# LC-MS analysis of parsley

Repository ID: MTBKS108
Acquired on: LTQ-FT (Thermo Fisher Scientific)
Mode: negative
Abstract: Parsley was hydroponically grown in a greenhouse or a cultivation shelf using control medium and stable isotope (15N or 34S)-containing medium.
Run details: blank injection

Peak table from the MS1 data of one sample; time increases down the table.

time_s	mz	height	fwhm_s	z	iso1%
5476	785.452	1.9e3	25	-	-
5476	1078.768	1.8e3	12	1	89
5476	794.477	1.4e3	12	-	-
5476	552.496	1.3e3	22	-	-
5476	1227.728	1.1e3	34	-	-
5476	341.252	8.9e2	194	-	-
5479	399.312	8.9e2	37	-	-
5482	526.220	1.1e3	31	-	-
5485	341.270	2.1e3	30	-	-
5485	789.275	8.2e2	34	-	-
5491	650.000	1.9e3	31	-	-
5491	381.035	8.4e2	52	-	-
5497	442.005	1.1e3	15	-	-
5503	526.208	1.4e3	36	-	-
5503	480.450	1.2e3	40	-	-
5503	251.072	9.1e2	61	-	-
5506	473.283	1.7e3	414	-	-
5506	409.268	1.2e3	40	-	-
5506	581.602	9.7e2	24	-	-
5509	581.587	3.1e3	40	-	-
5509	526.198	2.9e3	24	-	-
5509	381.044	9.2e2	33	-	-
5509	425.009	8.8e2	43	-	-
5509	812.958	8.4e2	85	-	-
5509	439.307	8.2e2	61	-	-
5512	408.269	1.4e3	27	-	-
5512	281.070	8.4e2	105	-	-
5515	649.975	1.6e3	15	-	-
5518	804.506	2.5e3	18	-	-
5518	1078.768	2.0e3	15	1	85
5518	480.443	2.0e3	42	-	-
5518	458.422	1.0e3	27	-	-
5518	485.349	8.7e2	73	-	-
5518	539.359	8.2e2	158	-	-
5521	1088.795	2.3e3	15	-	-
5521	855.491	1.5e3	18	-	-
5524	441.989	8.9e2	18	-	-
5524	339.237	8.3e2	90	-	-
5524	954.862	8.1e2	54	-	-
5527	613.881	1.6e3	15	-	-
